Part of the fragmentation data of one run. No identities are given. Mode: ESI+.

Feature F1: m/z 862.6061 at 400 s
99.0757(61%)
101.0905(58%)
115.0728(31%)
117.0880(100%)
157.1191(33%)
175.1313(88%)
186.1210(72%)
195.1415(24%)
214.1335(38%)
215.1478(34%)
233.1749(70%)
235.1629(31%)
243.1564(38%)
244.1655(74%)
272.1785(36%)
273.1870(54%)
302.2081(99%)
331.2269(27%)
331.7292(19%)
360.2492(28%)
389.2516(22%)
445.2828(21%)
447.3060(21%)
476.3241(20%)
505.3354(38%)
561.3607(19%)
563.3783(46%)
621.4135(21%)
622.4125(22%)
795.5466(23%)
853.5712(22%)
858.5806(50%)
858.6594(43%)
859.0735(84%)
859.5872(75%)
860.0775(23%)

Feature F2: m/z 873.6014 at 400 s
81.0242(3%)
87.0403(4%)
99.0750(6%)
115.0682(7%)
175.1306(4%)
186.1166(6%)
195.1509(3%)
217.1066(4%)
229.1250(3%)
233.2292(2%)
264.1786(2%)
302.2194(3%)
325.9120(3%)
389.2517(4%)
409.2700(4%)
438.2949(2%)
447.2794(3%)
496.3369(3%)
502.3036(3%)
505.3221(3%)
525.3539(4%)
561.3971(2%)
564.4012(4%)
583.9053(3%)
621.4232(3%)
737.4971(3%)
796.5485(3%)
797.5341(2%)
822.8822(3%)
851.5400(3%)
853.5735(2%)
870.6179(4%)
870.6834(3%)
871.1105(7%)
871.6221(8%)
873.5987(100%)

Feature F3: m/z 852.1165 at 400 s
87.0350(11%)
99.0756(36%)
101.0851(10%)
108.0819(23%)
115.0712(23%)
117.0868(72%)
137.1029(60%)
157.1223(27%)
159.1309(12%)
166.1239(16%)
175.1289(100%)
195.1438(20%)
204.1517(55%)
232.1640(18%)
233.1720(81%)
234.1749(14%)
260.1011(9%)
262.1979(65%)
271.7046(9%)
283.2674(11%)
287.6860(10%)
291.2144(30%)
300.0785(10%)
349.2641(16%)
367.2650(12%)
378.2780(14%)
387.1801(10%)
406.2859(9%)
407.2982(15%)
419.1835(11%)
465.3444(12%)
523.3770(11%)
541.4107(11%)
705.5413(10%)
713.4906(10%)
847.6313(9%)

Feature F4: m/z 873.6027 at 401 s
81.0644(1%)
87.0374(2%)
115.0724(2%)
117.0980(1%)
157.0985(2%)
157.1205(2%)
175.1333(4%)
186.1227(2%)
195.1441(1%)
258.1825(1%)
291.2107(2%)
293.6999(1%)
302.2046(2%)
331.2350(1%)
364.2492(2%)
365.1248(1%)
389.2669(2%)
408.2883(1%)
445.3596(1%)
447.2973(3%)
466.8089(1%)
467.2950(2%)
476.3422(1%)
484.8449(1%)
557.3901(1%)
562.3698(2%)
563.3669(3%)
594.4302(1%)
621.4291(1%)
737.4943(1%)
869.6566(1%)
870.6780(1%)
871.1219(7%)
871.6211(7%)
872.0763(2%)
873.6002(100%)

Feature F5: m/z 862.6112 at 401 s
101.0917(31%)
117.0877(46%)
157.1196(26%)
159.1333(27%)
175.1304(71%)
185.1126(24%)
186.1238(31%)
197.1145(26%)
215.1408(42%)
215.1662(18%)
233.1731(48%)
244.1657(36%)
273.1864(57%)
302.2097(43%)
302.7077(21%)
331.2161(41%)
360.2448(23%)
389.2512(22%)
447.2972(24%)
487.3265(20%)
505.3385(36%)
505.8688(18%)
561.3655(19%)
619.4045(20%)
621.4202(29%)
622.4191(20%)
677.4639(24%)
679.4571(44%)
737.5010(28%)
738.5020(18%)
853.5868(24%)
858.5867(46%)
858.6727(25%)
859.0821(100%)
859.5769(38%)
860.0858(28%)

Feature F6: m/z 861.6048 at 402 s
99.0764(27%)
115.0703(30%)
117.0860(53%)
157.1208(35%)
159.1360(31%)
175.1306(67%)
185.1139(27%)
186.1210(51%)
215.1462(74%)
233.1736(58%)
234.1806(24%)
235.1591(28%)
244.1655(88%)
272.1800(24%)
273.1866(74%)
302.2068(31%)
302.7055(28%)
331.2295(41%)
360.2519(31%)
389.2588(52%)
447.2914(56%)
503.3185(41%)
505.3434(39%)
563.3766(54%)
621.4248(61%)
679.4561(40%)
735.4848(23%)
737.4972(41%)
738.5047(33%)
795.5420(32%)
857.6613(38%)
858.5730(94%)
858.6685(27%)
859.0808(100%)
859.5803(93%)
860.0721(26%)

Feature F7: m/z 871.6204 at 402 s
101.0888(25%)
117.0857(28%)
167.1285(24%)
173.1182(20%)
175.1336(27%)
185.1282(31%)
233.1760(37%)
244.1651(25%)
254.1431(20%)
302.1971(20%)
302.7207(22%)
306.2082(21%)
325.2193(28%)
340.2350(21%)
389.2519(42%)
437.2762(25%)
447.2991(22%)
496.3248(33%)
505.3318(39%)
554.3674(31%)
563.3704(56%)
573.0751(21%)
621.4299(43%)
622.4230(29%)
641.4417(24%)
679.4588(54%)
737.4973(52%)
795.5382(32%)
796.5608(21%)
815.5872(20%)
836.0853(24%)
851.2689(20%)
854.5642(20%)
867.3305(23%)
869.6783(34%)
871.6255(100%)

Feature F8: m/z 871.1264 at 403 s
99.0763(27%)
103.0668(21%)
117.0873(24%)
167.1323(15%)
175.1292(32%)
186.1251(28%)
215.1292(14%)
233.1703(19%)
244.1727(19%)
247.8243(13%)
302.2052(31%)
313.1968(15%)
332.2390(15%)
389.2513(12%)
409.2676(26%)
411.3657(13%)
418.3001(13%)
447.2936(13%)
505.3422(34%)
545.3588(12%)
554.8707(21%)
574.3862(17%)
621.4006(14%)
679.4597(17%)
680.4620(18%)
737.4900(20%)
795.5468(24%)
836.5092(12%)
853.5964(36%)
867.0583(12%)
869.1486(20%)
871.1187(100%)

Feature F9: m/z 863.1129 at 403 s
99.0758(36%)
101.0937(30%)
115.0719(34%)
117.0881(79%)
157.1035(40%)
175.1296(53%)
185.1163(23%)
186.1228(100%)
206.1353(22%)
215.1443(69%)
233.1738(54%)
244.1651(91%)
272.1775(21%)
273.1862(91%)
291.2148(16%)
302.2054(68%)
302.7083(37%)
331.2290(55%)
360.2512(32%)
389.2555(42%)
447.2985(52%)
476.3369(23%)
505.3375(50%)
563.3760(45%)
619.4008(17%)
621.4168(52%)
679.4650(32%)
680.4619(17%)
735.4852(18%)
737.4975(27%)
795.5435(23%)
796.5450(17%)
853.5880(27%)
859.0787(42%)
859.5820(46%)
860.0760(24%)

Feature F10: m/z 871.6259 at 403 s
117.0858(24%)
157.0992(21%)
159.1422(21%)
175.1314(33%)
186.1203(14%)
215.1434(28%)
244.1702(21%)
253.1859(15%)
273.1842(17%)
291.2181(33%)
302.2028(16%)
305.8716(16%)
325.2112(14%)
331.2283(21%)
389.2624(20%)
418.7872(14%)
432.3045(15%)
447.2889(20%)
467.3112(33%)
496.3245(16%)
505.3387(24%)
525.3535(23%)
564.3682(20%)
621.4294(16%)
679.4583(24%)
737.5084(33%)
795.5501(20%)
836.9832(15%)
852.0095(14%)
854.5667(15%)
862.6066(15%)
867.6771(24%)
869.1530(14%)
869.5897(14%)
869.6622(26%)
871.6274(100%)

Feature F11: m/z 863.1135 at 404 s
99.0778(24%)
101.0925(24%)
115.0709(33%)
117.0875(71%)
157.1014(38%)
157.1164(24%)
175.1313(64%)
186.1223(100%)
206.1378(21%)
215.1443(72%)
233.1732(35%)
235.1584(20%)
244.1646(77%)
273.1866(70%)
291.2151(19%)
302.2082(52%)
302.7071(25%)
331.2314(33%)
331.7329(20%)
360.2516(30%)
360.7500(27%)
389.2593(49%)
447.2969(33%)
503.3159(15%)
505.3373(29%)
506.3363(16%)
563.3774(30%)
621.4144(28%)
679.4638(38%)
737.4947(31%)
738.5009(14%)
795.5485(20%)
853.5880(27%)
859.0753(28%)
859.5801(36%)
860.0917(20%)

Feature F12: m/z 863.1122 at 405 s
81.0263(19%)
99.0762(37%)
101.0887(26%)
115.0716(22%)
117.0872(74%)
157.1005(25%)
157.1194(31%)
159.1343(22%)
175.1320(71%)
185.1149(17%)
186.1215(55%)
206.1366(17%)
215.1450(65%)
233.1747(64%)
244.1648(100%)
273.1893(71%)
291.2190(22%)
302.2081(98%)
302.7080(27%)
331.2281(42%)
360.2491(41%)
389.2611(39%)
418.2912(24%)
447.2941(48%)
505.3345(54%)
563.3773(48%)
621.4186(33%)
677.4393(17%)
679.4568(57%)
737.5018(38%)
738.5150(18%)
795.5430(36%)
796.5526(22%)
853.5787(30%)
854.5828(22%)
859.0750(23%)

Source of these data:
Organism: Homo sapiens
Instrument: maXis
Material: skin
Clinical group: healthy
Data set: DrugMetabolism
